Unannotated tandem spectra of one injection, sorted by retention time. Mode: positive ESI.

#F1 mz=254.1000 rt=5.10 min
strong (>30%): 172.096 194.003 197.131 213.009 227.130 254.099
medium (5-30%): 87.041 133.074 141.122 157.001 173.099 175.121 178.082 181.122 212.010 213.149 225.235 236.947

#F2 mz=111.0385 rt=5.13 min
strong (>30%): 77.997 79.023 88.021 100.016 108.013
medium (5-30%): 91.029 95.930 99.096

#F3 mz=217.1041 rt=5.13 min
strong (>30%): 107.091 151.934 169.995 172.096 187.061 194.984 210.130 213.948 217.102
medium (5-30%): 153.103 199.131 212.989

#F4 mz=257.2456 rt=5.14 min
strong (>30%): 95.893 164.078 212.172 219.791 257.245
medium (5-30%): 89.058 101.059 131.102 159.131 197.078 221.193 223.205 225.017 233.065 239.109 255.078

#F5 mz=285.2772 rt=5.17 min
strong (>30%): 99.044 183.008 201.052 226.954 285.277
medium (5-30%): 135.041 143.143 164.043 174.916 201.080 203.038 210.929 218.931 225.967 233.973 247.250 248.160 265.300

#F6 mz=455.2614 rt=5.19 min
strong (>30%): 85.070 123.116 150.065 172.112 193.121 218.146 218.167 239.128 240.005 293.928 295.142 296.158 313.186 339.163 371.191 438.222 440.956 455.256

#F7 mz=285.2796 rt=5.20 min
strong (>30%): 99.078 113.094 134.020 163.110 201.046 260.033 266.007 267.194 267.230 268.271 285.280
medium (5-30%): 89.061 97.093 145.124 171.104 250.055 263.077 283.120

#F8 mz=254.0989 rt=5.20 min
strong (>30%): 133.977 135.963 165.091 167.143 172.094 203.103 254.099
medium (5-30%): 136.924 145.052 168.106 213.924 235.093
weak (<5%): 138.958

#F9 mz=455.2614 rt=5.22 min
strong (>30%): 143.079 146.156 212.097 221.110 249.156 253.199 259.085 295.201 307.189 309.230 321.141 331.197 339.251 354.156 377.174 381.444 437.263 455.257

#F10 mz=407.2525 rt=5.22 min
strong (>30%): 101.059 187.113 387.177 407.255
medium (5-30%): 112.083 135.076 139.051 145.045 154.059 161.100 213.924 283.009 349.224 371.240 373.235 400.220 403.193 405.151

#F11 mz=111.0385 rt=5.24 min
strong (>30%): 78.998 79.014 88.026 91.025 96.011 97.011 97.027 99.012 100.032
medium (5-30%): 84.934 101.073

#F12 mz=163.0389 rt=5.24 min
strong (>30%): 163.037
medium (5-30%): 93.072 107.048 108.056 121.956 125.989 140.014

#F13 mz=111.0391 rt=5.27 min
strong (>30%): 87.002 88.020 91.038 99.013 100.034 111.040

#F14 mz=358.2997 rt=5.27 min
strong (>30%): 116.013 141.089 167.084 187.031 231.160 233.126 235.133 274.121 293.243 299.224 305.251 316.148 321.248 330.051 340.306 352.210 353.199 356.318

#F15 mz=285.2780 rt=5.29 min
strong (>30%): 268.262 285.276
medium (5-30%): 83.087 117.090 151.978 155.109 167.146 197.192 207.106 228.195 238.252 240.162 243.005 250.253 265.142 268.021 269.233 269.268

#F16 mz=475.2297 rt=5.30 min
strong (>30%): 227.125 249.109 250.117
medium (5-30%): 83.051 107.087 167.035 189.147 211.131 211.874 221.119 249.050 255.161 413.222 435.850 436.925 444.235 455.308 473.329

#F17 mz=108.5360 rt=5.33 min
strong (>30%): 87.004 93.043 96.009 97.987 98.012

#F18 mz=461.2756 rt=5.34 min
strong (>30%): 181.050 199.131 218.138 227.124 245.165 247.153 249.983 268.262 273.173 287.182 293.812 308.176 312.922 315.011 340.087 357.911 443.257 445.253

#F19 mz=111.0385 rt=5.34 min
strong (>30%): 79.019 88.001 88.023 96.011 97.027 99.012 100.036 111.040
medium (5-30%): 99.988 100.128
weak (<5%): 92.029

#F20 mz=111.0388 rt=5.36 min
strong (>30%): 87.006 88.018 88.033 97.029 99.011 100.028 106.012 108.017 108.959 109.019 109.038 111.040
medium (5-30%): 100.012

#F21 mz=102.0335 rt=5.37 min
strong (>30%): 79.017 82.023 88.019 89.906

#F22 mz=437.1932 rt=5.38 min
strong (>30%): 437.192
medium (5-30%): 107.046 129.053 177.871 262.952 303.122 353.117 375.058 378.233 403.209 413.117 418.268 419.281 435.244
weak (<5%): 273.063 402.188 417.159 434.776

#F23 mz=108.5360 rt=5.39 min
strong (>30%): 97.514 98.514 105.016
weak (<5%): 77.397

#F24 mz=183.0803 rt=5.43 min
strong (>30%): 89.940 105.033 105.048 106.035 113.964 132.941 141.959 142.966 143.001 159.973
medium (5-30%): 132.156

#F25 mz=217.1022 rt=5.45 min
strong (>30%): 80.946 153.125 153.970 161.060 171.057 171.138 172.091 175.105 188.126 217.105
medium (5-30%): 81.989 194.976
weak (<5%): 182.191

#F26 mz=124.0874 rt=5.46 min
strong (>30%): 124.084
medium (5-30%): 97.007

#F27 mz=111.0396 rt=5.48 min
strong (>30%): 77.998 88.021 96.009 97.029 98.016 98.957 99.013 100.036 100.983
medium (5-30%): 100.130

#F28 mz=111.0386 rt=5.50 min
strong (>30%): 88.023 91.029 96.007 97.025 98.006 98.969 99.013 100.034 102.950 106.018 111.040
medium (5-30%): 99.046 100.114 108.882

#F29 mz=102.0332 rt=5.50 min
strong (>30%): 79.018 88.021 92.025 97.025
medium (5-30%): 91.061

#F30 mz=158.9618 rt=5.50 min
strong (>30%): 97.967 125.962 151.058
medium (5-30%): 115.978 128.951 141.954 153.957
weak (<5%): 133.850 138.106

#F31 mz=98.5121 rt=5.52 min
strong (>30%): 79.021 87.005 88.021 96.009 97.009

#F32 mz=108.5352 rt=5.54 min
strong (>30%): 81.940 87.006 97.028 98.012 100.096

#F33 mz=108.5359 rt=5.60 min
strong (>30%): 87.004 96.009 97.033 98.013

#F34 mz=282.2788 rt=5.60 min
strong (>30%): 123.118 185.970 203.081 228.120 247.200 282.275
medium (5-30%): 125.095 162.993 179.073 186.111 197.089 211.209 219.069 231.865 240.094 241.109 266.328 280.234

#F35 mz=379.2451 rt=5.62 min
strong (>30%): 148.102 150.063 167.069 179.087 194.965 246.831 249.151 267.123 283.190 292.944 300.915 306.116 321.326 340.046 341.121 346.132 363.817 375.215

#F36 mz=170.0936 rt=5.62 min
strong (>30%): 170.097
medium (5-30%): 89.943 135.926 151.934 152.975 153.132 158.009

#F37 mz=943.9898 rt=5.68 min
strong (>30%): 217.190 311.254 317.053 335.916 392.984 400.264 423.279 462.242 492.260 495.241 569.302 600.364 619.996 693.269 765.527 770.182 895.114 943.991

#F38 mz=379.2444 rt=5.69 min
strong (>30%): 95.048 134.089 137.134 173.101 231.979 253.041 257.019 258.225 268.092 287.060 323.128 325.071 332.217 339.130 341.128 346.025 360.254 379.244

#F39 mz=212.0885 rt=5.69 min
strong (>30%): 130.087 130.105 153.105 154.990 166.117 173.156 193.165 196.127 212.085
medium (5-30%): 173.180

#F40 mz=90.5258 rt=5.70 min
strong (>30%): 76.733 79.018 88.022 90.525
medium (5-30%): 88.539

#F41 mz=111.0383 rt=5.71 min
strong (>30%): 81.938 87.005 88.020 99.012 109.016
medium (5-30%): 88.118 96.006

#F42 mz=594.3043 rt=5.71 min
strong (>30%): 292.883 311.126
medium (5-30%): 142.939 143.105 227.161 249.138 251.097 256.869 278.161 303.988 327.107 329.145 333.240 339.247 409.271 463.273 577.321 591.339

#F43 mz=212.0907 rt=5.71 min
strong (>30%): 113.058 151.146 151.946 174.990 177.158 180.110 190.064 191.162 193.102 195.129

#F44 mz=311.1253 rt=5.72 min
strong (>30%): 103.037 142.940 211.027 217.023 221.113 263.242 295.233 311.128
medium (5-30%): 144.933 161.060 185.133 189.117 198.100 270.145 277.219 278.121 294.160 294.218

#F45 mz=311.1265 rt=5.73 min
strong (>30%): 311.123
medium (5-30%): 87.043 117.056 127.075 142.937 147.078 151.114 231.084 237.180 252.172 255.117 270.068 283.170 294.255 295.232
weak (<5%): 309.318

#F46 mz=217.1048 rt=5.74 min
strong (>30%): 149.171 181.163 201.080 217.104
medium (5-30%): 115.968 147.088 158.147 171.057 177.985

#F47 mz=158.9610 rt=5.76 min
strong (>30%): 97.967 103.085 113.104 116.002

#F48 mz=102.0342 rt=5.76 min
strong (>30%): 79.019 82.023 84.958 88.021 89.024 97.026
medium (5-30%): 89.000 89.086 89.964 97.951

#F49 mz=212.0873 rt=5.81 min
strong (>30%): 98.886 98.983 105.034 119.949 130.088 131.091 135.967 150.170 155.159 158.022 171.078 185.112 188.969 194.949 195.121 212.089
medium (5-30%): 112.119 165.068

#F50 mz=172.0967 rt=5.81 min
strong (>30%): 89.942 114.089 116.970 130.966 131.925 131.948 131.973 135.116 137.136 148.979 155.107 167.946
medium (5-30%): 146.170

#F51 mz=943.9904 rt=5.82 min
strong (>30%): 117.092 183.129 275.129 285.097 331.164 351.214 438.976 441.921 531.283 603.071 703.651 741.838 752.973 759.177 850.438 880.568 913.882 943.990

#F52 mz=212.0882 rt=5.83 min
strong (>30%): 153.063 168.044 193.011 194.131 195.121 212.085
medium (5-30%): 95.085 125.984 128.951 130.082 133.965 139.120 140.108 191.077 193.196

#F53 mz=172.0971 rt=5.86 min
strong (>30%): 116.959 130.964 131.928 131.964 139.984 141.068 148.973 153.977 162.005 162.025 163.039 172.094

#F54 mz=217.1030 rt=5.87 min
strong (>30%): 217.106
medium (5-30%): 84.960 112.096 115.978 140.999 144.104 158.078 172.994 175.095 175.113 178.133 186.108

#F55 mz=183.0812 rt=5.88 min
strong (>30%): 85.101 106.036 107.062 128.014 141.957 153.090 159.968 162.195 183.080
medium (5-30%): 105.031 115.109 115.961 130.966 148.070 162.010 177.990 179.979 180.003

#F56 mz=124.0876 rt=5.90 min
strong (>30%): 91.029 105.003 124.084

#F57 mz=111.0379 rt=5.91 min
strong (>30%): 79.016 87.002 88.003 88.022 91.027 97.009 97.028 99.012 100.030 104.999 109.015
medium (5-30%): 82.019

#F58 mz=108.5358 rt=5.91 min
strong (>30%): 90.949 96.008 99.015 106.014

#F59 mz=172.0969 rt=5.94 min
strong (>30%): 87.047 89.936 112.956 129.994 130.967 148.974 153.017 155.084 159.013 163.041 172.093

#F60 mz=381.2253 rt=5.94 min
strong (>30%): 135.083 267.165 283.227 364.329 379.251 381.223
medium (5-30%): 83.089 93.068 158.955 163.112 182.103 183.134 197.114 210.986 316.930 324.212 335.254 341.228

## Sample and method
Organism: Homo sapiens
Instrument: maXis
Run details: treatment: personal products before study; material: skin swab, Face; time: week 0; method: C18 positive ESI, maXis Q-TOF; clinical group: healthy
Title: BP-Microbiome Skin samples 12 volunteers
